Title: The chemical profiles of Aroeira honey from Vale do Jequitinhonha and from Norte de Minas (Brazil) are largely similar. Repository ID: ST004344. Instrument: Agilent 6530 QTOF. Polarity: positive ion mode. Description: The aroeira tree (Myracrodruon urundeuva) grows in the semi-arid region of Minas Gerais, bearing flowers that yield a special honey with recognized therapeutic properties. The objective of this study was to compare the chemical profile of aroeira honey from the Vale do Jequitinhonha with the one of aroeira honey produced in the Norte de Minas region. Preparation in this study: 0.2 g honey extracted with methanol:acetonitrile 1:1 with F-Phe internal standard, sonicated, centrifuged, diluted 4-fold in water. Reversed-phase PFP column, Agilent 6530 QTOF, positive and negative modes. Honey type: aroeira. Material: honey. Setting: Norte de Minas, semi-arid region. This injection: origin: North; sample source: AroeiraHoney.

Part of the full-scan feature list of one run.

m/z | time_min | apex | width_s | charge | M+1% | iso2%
121.096 | 10.93 | 1.2e3 | 6 | - | - | -
124.036 | 10.93 | 1.1e3 | 5 | - | - | -
175.005 | 10.93 | 2.2e3 | 4 | - | - | -
439.186 | 10.93 | 2.0e3 | 4 | - | - | -
325.212 | 10.93 | 1.4e3 | 4 | - | - | -
309.131 | 10.93 | 9.9e2 | 4 | - | - | -
162.109 | 10.93 | 9.9e2 | 13 | - | - | -
110.069 | 10.94 | 1.9e3 | 8 | - | - | -
186.146 | 10.94 | 1.5e3 | 18 | - | - | -
149.092 | 10.94 | 1.3e3 | 3 | - | - | -
241.104 | 10.95 | 1.6e3 | 3 | - | - | -
116.928 | 10.95 | 1.2e3 | 14 | - | - | -
111.090 | 10.95 | 1.1e3 | 5 | - | - | -
504.302 | 10.95 | 1.1e3 | 3 | - | - | -
120.950 | 10.95 | 1.1e3 | 12 | - | - | -
372.215 | 10.95 | 1.1e3 | 10 | - | - | -
347.201 | 10.96 | 3.8e3 | 13 | 1 | 21 | -
253.102 | 10.96 | 2.0e3 | 5 | - | - | -
409.089 | 10.96 | 1.5e3 | 11 | - | - | -
311.140 | 10.96 | 1.2e3 | 6 | - | - | -
159.083 | 10.96 | 1.2e3 | 8 | - | - | -
103.052 | 10.96 | 1.0e3 | 18 | - | - | -
399.144 | 10.97 | 1.6e3 | 6 | - | - | -
217.043 | 10.97 | 1.5e3 | 8 | - | - | -
357.189 | 10.97 | 1.2e3 | 5 | - | - | -
317.115 | 10.97 | 1.2e3 | 11 | - | - | -
239.123 | 10.97 | 1.1e3 | 11 | - | - | -
268.062 | 10.97 | 1.1e3 | 20 | - | - | -
134.890 | 10.97 | 1.1e3 | 28 | - | - | -
309.127 | 10.98 | 1.7e3 | 4 | - | - | -
327.143 | 10.98 | 1.7e3 | 12 | - | - | -
265.020 | 10.98 | 1.5e3 | 16 | - | - | -
193.046 | 10.98 | 1.3e3 | 12 | - | - | -
369.057 | 10.98 | 9.8e2 | 18 | - | - | -
123.097 | 10.99 | 2.9e3 | 79 | - | - | -
318.163 | 10.99 | 2.5e3 | 4 | - | - | -
381.143 | 10.99 | 2.5e3 | 31 | - | - | -
360.111 | 10.99 | 1.3e3 | 5 | - | - | -
591.358 | 10.99 | 1.1e3 | 3 | - | - | -
326.147 | 10.99 | 1.0e3 | 3 | - | - | -
104.106 | 10.99 | 9.8e2 | 7 | - | - | -
333.152 | 10.99 | 2.9e3 | 8 | - | - | -
118.916 | 10.99 | 2.5e3 | 13 | - | - | -
245.113 | 10.99 | 2.2e3 | 4 | - | - | -
365.103 | 10.99 | 1.7e3 | 7 | - | - | -
401.175 | 10.99 | 1.5e3 | 4 | - | - | -
203.106 | 10.99 | 1.3e3 | 6 | - | - | -
167.106 | 10.99 | 1.0e3 | 11 | - | - | -
111.008 | 10.99 | 9.9e2 | 48 | - | - | -
325.101 | 11.00 | 3.4e3 | 4 | 1 | 20 | -
233.116 | 11.00 | 1.4e3 | 5 | - | - | -
221.115 | 11.00 | 1.3e3 | 4 | - | - | -
376.081 | 11.00 | 1.3e3 | 4 | - | - | -
360.176 | 11.00 | 1.3e3 | 4 | - | - | -
441.297 | 11.00 | 1.1e3 | 8 | - | - | -
205.082 | 11.01 | 1.7e3 | 5 | - | - | -
344.131 | 11.01 | 1.6e3 | 6 | - | - | -
376.086 | 11.01 | 1.5e3 | 4 | - | - | -
283.111 | 11.01 | 1.5e3 | 5 | - | - | -
389.150 | 11.01 | 1.4e3 | 5 | - | - | -
331.105 | 11.01 | 1.0e3 | 11 | - | - | -
163.072 | 11.01 | 1.0e3 | 5 | - | - | -
256.106 | 11.02 | 2.8e3 | 3 | - | - | -
116.974 | 11.02 | 1.6e3 | 7 | - | - | -
239.086 | 11.03 | 1.3e3 | 8 | - | - | -
428.100 | 11.03 | 1.1e3 | 8 | - | - | -
104.104 | 11.03 | 1.0e3 | 6 | - | - | -
350.101 | 11.03 | 1.0e3 | 6 | - | - | -
321.129 | 11.04 | 3.5e3 | 6 | - | - | -
100.954 | 11.04 | 1.9e3 | 48 | - | - | -
239.084 | 11.04 | 1.6e3 | 4 | - | - | -
475.320 | 11.04 | 1.3e3 | 4 | - | - | -
144.100 | 11.04 | 1.1e3 | 28 | - | - | -
179.103 | 11.04 | 1.0e3 | 3 | - | - | -
123.042 | 11.04 | 9.7e2 | 4 | - | - | -
187.084 | 11.04 | 1.7e3 | 8 | - | - | -
281.135 | 11.04 | 1.3e3 | 10 | - | - | -
373.181 | 11.04 | 1.1e3 | 6 | - | - | -
313.174 | 11.04 | 9.9e2 | 15 | - | - | -
268.061 | 11.05 | 1.3e3 | 12 | - | - | -
129.067 | 11.06 | 3.5e3 | 5 | - | - | -
147.077 | 11.06 | 2.8e3 | 5 | - | - | -
355.171 | 11.06 | 2.5e3 | 6 | - | - | -
255.059 | 11.06 | 2.0e3 | 5 | - | - | -
144.042 | 11.06 | 1.8e3 | 10 | - | - | -
207.136 | 11.06 | 1.2e3 | 4 | - | - | -
275.114 | 11.06 | 1.1e3 | 5 | - | - | -
179.065 | 11.06 | 1.1e3 | 13 | - | - | -
233.076 | 11.07 | 3.6e3 | 4 | - | - | -
335.100 | 11.07 | 3.1e3 | 50 | - | - | -
341.266 | 11.07 | 1.1e3 | 5 | - | - | -
131.083 | 11.08 | 2.3e3 | 6 | - | - | -
129.099 | 11.08 | 1.9e3 | 37 | - | - | -
121.097 | 11.08 | 1.3e3 | 6 | - | - | -
327.133 | 11.08 | 1.0e3 | 4 | - | - | -
323.138 | 11.09 | 2.9e3 | 6 | - | - | -
247.086 | 11.09 | 2.7e3 | 5 | 1 | 20 | -
408.152 | 11.09 | 1.4e3 | 3 | - | - | -
127.037 | 11.09 | 1.1e3 | 16 | - | - | -
324.140 | 11.09 | 1.1e3 | 4 | - | - | -
227.116 | 11.10 | 4.1e3 | 5 | - | - | -
209.108 | 11.10 | 4.0e3 | 5 | - | - | -
344.146 | 11.10 | 2.2e3 | 10 | - | - | -
228.118 | 11.10 | 1.3e3 | 4 | - | - | -
146.061 | 11.10 | 1.2e3 | 5 | - | - | -
923.013 | 11.10 | 3.4e3 | 76 | 1 | 21 | -
307.063 | 11.10 | 1.2e3 | 8 | - | - | -
376.126 | 11.10 | 9.8e2 | 3 | - | - | -
449.787 | 11.11 | 1.4e3 | 23 | - | - | -
125.093 | 11.11 | 1.2e3 | 37 | - | - | -
405.170 | 11.11 | 9.9e2 | 3 | - | - | -
345.150 | 11.12 | 2.6e3 | 8 | - | - | -
205.096 | 11.12 | 1.2e3 | 3 | - | - | -
263.122 | 11.12 | 1.2e3 | 5 | - | - | -
387.159 | 11.13 | 3.5e3 | 9 | 1 | 27 | -
369.060 | 11.13 | 1.2e3 | 4 | - | - | -
361.178 | 11.13 | 1.1e3 | 5 | - | - | -
245.134 | 11.13 | 1.1e3 | 6 | - | - | -
365.108 | 11.14 | 2.9e3 | 6 | 1 | 35 | -
351.133 | 11.14 | 2.0e3 | 9 | - | - | -
229.138 | 11.14 | 1.3e3 | 7 | - | - | -
407.125 | 11.14 | 1.3e3 | 10 | - | - | -
391.124 | 11.14 | 1.1e3 | 5 | - | - | -
387.094 | 11.15 | 1.9e3 | 5 | 1 | 38 | -
228.062 | 11.15 | 1.7e3 | 4 | - | - | -
348.123 | 11.15 | 1.6e3 | 9 | - | - | -
327.144 | 11.15 | 1.5e3 | 4 | - | - | -
203.079 | 11.15 | 1.4e3 | 3 | - | - | -
299.105 | 11.15 | 1.2e3 | 6 | - | - | -
305.094 | 11.15 | 1.0e3 | 7 | - | - | -
247.083 | 11.15 | 2.4e3 | 5 | - | - | -
217.047 | 11.15 | 1.4e3 | 13 | - | - | -
285.128 | 11.16 | 2.9e3 | 4 | - | - | -
201.077 | 11.16 | 1.7e3 | 5 | - | - | -
109.073 | 11.16 | 1.4e3 | 6 | - | - | -
231.105 | 11.16 | 1.4e3 | 5 | - | - | -
162.053 | 11.16 | 1.2e3 | 9 | - | - | -
217.105 | 11.16 | 1.2e3 | 18 | - | - | -
386.148 | 11.17 | 3.2e3 | 6 | - | - | -
217.051 | 11.17 | 1.5e3 | 6 | - | - | -
247.127 | 11.18 | 3.4e3 | 4 | 1 | 17 | -
149.094 | 11.18 | 2.1e3 | 4 | - | - | -
234.146 | 11.18 | 1.1e3 | 9 | - | - | -
317.117 | 11.18 | 1.0e3 | 10 | - | - | -
337.167 | 11.18 | 1.0e3 | 7 | - | - | -
109.067 | 11.19 | 1.9e3 | 4 | - | - | -
401.175 | 11.19 | 1.6e3 | 8 | - | - | -
148.038 | 11.19 | 1.5e3 | 6 | - | - | -
348.156 | 11.19 | 1.5e3 | 5 | - | - | -
309.124 | 11.19 | 1.2e3 | 3 | - | - | -
353.301 | 11.19 | 1.2e3 | 13 | - | - | -
341.148 | 11.19 | 1.2e3 | 4 | - | - | -
127.068 | 11.19 | 9.8e2 | 4 | - | - | -
657.365 | 11.20 | 3.5e3 | 4 | - | - | -
340.176 | 11.20 | 3.5e3 | 5 | 2 | 40 | -
151.109 | 11.20 | 3.3e3 | 5 | - | - | -
149.092 | 11.20 | 1.8e3 | 6 | - | - | -
120.042 | 11.20 | 1.5e3 | 7 | - | - | -
167.032 | 11.20 | 1.4e3 | 17 | - | - | -
126.965 | 11.20 | 1.3e3 | 26 | - | - | -
420.197 | 11.20 | 1.0e3 | 8 | - | - | -
175.114 | 11.20 | 9.8e2 | 4 | - | - | -
449.197 | 11.20 | 4.1e3 | 5 | 1 | 29 | -
123.113 | 11.20 | 2.2e3 | 7 | - | - | -
321.125 | 11.20 | 2.2e3 | 10 | - | - | -
287.144 | 11.20 | 2.0e3 | 13 | - | - | -
169.120 | 11.20 | 1.6e3 | 3 | - | - | -
362.215 | 11.21 | 3.8e3 | 5 | 1 | 22 | -
229.140 | 11.21 | 1.6e3 | 8 | - | - | -
331.173 | 11.21 | 1.6e3 | 6 | - | - | -
133.098 | 11.21 | 1.2e3 | 6 | - | - | -
415.126 | 11.21 | 9.6e2 | 4 | - | - | -
248.088 | 11.22 | 1.3e3 | 5 | - | - | -
370.134 | 11.22 | 1.2e3 | 3 | - | - | -
658.368 | 11.22 | 1.1e3 | 5 | - | - | -
371.126 | 11.22 | 1.1e3 | 7 | - | - | -
251.087 | 11.23 | 2.6e3 | 6 | - | - | -
483.174 | 11.23 | 2.3e3 | 7 | 1 | 38 | -
182.188 | 11.23 | 1.7e3 | 7 | - | - | -
116.973 | 11.23 | 1.6e3 | 14 | - | - | -
105.032 | 11.23 | 1.5e3 | 25 | - | - | -
153.090 | 11.23 | 1.2e3 | 5 | - | - | -
269.131 | 11.23 | 1.1e3 | 8 | - | - | -
146.057 | 11.24 | 1.2e3 | 7 | - | - | -
160.988 | 11.25 | 2.8e3 | 8 | - | - | -
329.163 | 11.25 | 1.9e3 | 10 | - | - | -
350.097 | 11.25 | 1.3e3 | 5 | - | - | -
170.994 | 11.25 | 1.3e3 | 29 | - | - | -
261.042 | 11.25 | 1.2e3 | 14 | - | - | -
311.143 | 11.25 | 1.2e3 | 6 | - | - | -
348.117 | 11.26 | 1.3e3 | 6 | - | - | -
261.127 | 11.26 | 1.1e3 | 5 | - | - | -
361.176 | 11.26 | 9.7e2 | 3 | - | - | -
299.136 | 11.26 | 1.6e3 | 4 | - | - | -
135.077 | 11.26 | 1.3e3 | 14 | - | - | -
305.059 | 11.26 | 1.1e3 | 4 | - | - | -
255.085 | 11.26 | 1.0e3 | 4 | - | - | -
331.108 | 11.26 | 9.9e2 | 6 | - | - | -
489.163 | 11.27 | 1.9e3 | 5 | 1 | 41 | -
347.167 | 11.27 | 1.3e3 | 10 | - | - | -
